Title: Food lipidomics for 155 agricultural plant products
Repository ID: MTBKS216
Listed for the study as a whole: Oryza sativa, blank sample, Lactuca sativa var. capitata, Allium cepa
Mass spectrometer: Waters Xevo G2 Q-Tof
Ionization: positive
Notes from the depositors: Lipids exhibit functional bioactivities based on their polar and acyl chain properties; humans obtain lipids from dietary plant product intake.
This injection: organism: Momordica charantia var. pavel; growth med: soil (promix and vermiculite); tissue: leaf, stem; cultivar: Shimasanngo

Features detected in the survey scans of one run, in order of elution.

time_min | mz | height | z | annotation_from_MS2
0.26 | 118.0885 | 2.4e3 | - |
0.26 | 156.0446 | 2.5e3 | - |
0.27 | 155.1565 | 3.1e3 | 1 |
0.27 | 138.0571 | 2.6e3 | - |
0.27 | 104.1098 | 2.0e3 | - |
0.28 | 136.0643 | 2.1e3 | - |
0.30 | 291.0493 | 1.6e4 | 1 |
0.30 | 217.0732 | 2.0e3 | - |
0.31 | 275.0762 | 2.6e3 | - |
0.32 | 485.1787 | 5.8e3 | 1 |
0.32 | 165.1044 | 4.5e3 | - |
0.32 | 189.0421 | 2.6e3 | - |
0.32 | 487.1943 | 2.0e3 | - |
0.32 | 499.1594 | 1.8e3 | - |
0.33 | 202.1255 | 5.5e3 | - |
0.33 | 203.1251 | 2.4e3 | - |
0.34 | 464.2500 | 1.1e4 | 1 |
0.34 | 466.2635 | 2.6e3 | 1 |
0.36 | 231.1534 | 2.1e3 | - |
0.37 | 247.0614 | 2.4e3 | - |
0.37 | 171.1507 | 2.1e3 | - |
0.38 | 217.0507 | 7.4e3 | 1 |
0.47 | 199.1805 | 2.1e3 | - |
0.49 | 199.1820 | 2.0e3 | - |
0.50 | 814.4919 | 3.3e3 | 1 |
0.64 | 269.2018 | 2.6e4 | 1 |
0.64 | 225.1972 | 3.8e3 | - |
0.65 | 657.3973 | 2.2e3 | - |
0.68 | 858.5204 | 1.9e3 | 1 |
0.68 | 657.4035 | 1.9e3 | - |
0.71 | 652.4428 | 3.4e3 | 1 |
0.71 | 599.3953 | 1.7e3 | 1 |
0.73 | 419.3316 | 4.3e3 | 1 |
0.73 | 438.3433 | 2.0e3 | - |
0.75 | 437.3413 | 5.2e3 | - |
0.79 | 218.1547 | 2.0e3 | - |
0.80 | 267.1858 | 3.9e4 | - |
0.80 | 268.1916 | 1.8e4 | - |
0.80 | 227.0642 | 3.8e3 | 1 |
0.91 | 227.1654 | 1.8e3 | - |
0.94 | 324.2381 | 1.9e3 | 1 |
0.96 | 452.3205 | 1.1e4 | - |
1.02 | 657.3978 | 2.7e3 | - |
1.02 | 453.3248 | 3.4e3 | - |
1.04 | 652.4395 | 3.4e3 | - |
1.04 | 419.3297 | 2.2e3 | 1 |
1.08 | 652.4322 | 1.8e3 | - |
1.17 | 297.1953 | 2.0e3 | - |
1.22 | 277.2155 | 1.9e3 | 1 |
1.28 | 105.0009 | 2.7e3 | - |
1.29 | 309.1181 | 1.0e4 | 1 |
1.29 | 161.0642 | 2.3e3 | - |
1.31 | 149.0237 | 5.3e3 | - |
1.31 | 316.2822 | 3.0e3 | - |
1.34 | 518.3223 | 9.8e3 | 1 |
1.34 | 316.2859 | 2.5e3 | - |
1.39 | 437.3399 | 2.8e3 | 1 |
1.51 | 318.3002 | 5.2e3 | - |
1.54 | 497.3110 | 2.3e3 | 1 |
1.54 | 532.3465 | 4.1e3 | - |
1.54 | 537.3024 | 2.8e3 | - |
1.54 | 457.3676 | 1.9e3 | 1 |
1.55 | 409.2735 | 2.2e3 | 1 |
1.55 | 353.2677 | 6.7e3 | 1 |
1.63 | 520.3394 | 5.0e3 | - |
1.68 | 403.2321 | 1.1e4 | 1 |
1.68 | 329.1595 | 5.3e3 | 1 |
1.72 | 1036.5702 | 2.2e3 | - |
1.74 | 302.3048 | 2.7e3 | 1 |
1.75 | 437.3406 | 2.8e3 | 1 |
1.77 | 618.4279 | 2.0e3 | - |
1.81 | 274.1590 | 4.3e3 | 1 |
1.83 | 504.3218 | 1.7e4 | 1 |
1.83 | 487.2960 | 7.6e3 | 1 |
1.83 | 545.3497 | 4.1e3 | - |
1.83 | 546.3661 | 3.6e3 | - |
1.83 | 532.3514 | 2.5e3 | - |
1.84 | 518.3356 | 2.5e3 | 1 |
1.85 | 228.2330 | 5.1e3 | 1 |
1.85 | 634.4252 | 2.3e3 | 1 |
1.87 | 742.4727 | 1.8e3 | - |
1.89 | 740.4563 | 3.4e3 | - |
1.91 | 758.4629 | 2.4e3 | 1 |
1.92 | 497.3450 | 2.4e3 | 1 |
1.93 | 496.3380 | 1.0e4 | 1 | LPC 16:0, C24H50NO7P [M+H]+
1.95 | 454.2916 | 3.1e3 | 1 |
1.95 | 522.3544 | 2.0e3 | - |
1.96 | 1036.5683 | 1.3e4 | 1 |
1.97 | 1036.3170 | 1.1e4 | 2 |
1.97 | 1037.0684 | 7.9e3 | - |
1.97 | 1036.0673 | 4.7e3 | - |
1.98 | 1040.0791 | 2.5e3 | 2 |
1.99 | 1033.3250 | 1.8e3 | - |
2.00 | 393.2789 | 3.1e3 | 1 |
2.01 | 375.2639 | 4.5e3 | 1 |
2.02 | 353.2688 | 6.2e3 | - |
2.02 | 261.2216 | 1.8e3 | - |
2.02 | 274.1593 | 2.6e3 | - |
2.03 | 702.4618 | 1.9e3 | - |
2.06 | 619.4299 | 6.4e3 | 1 |
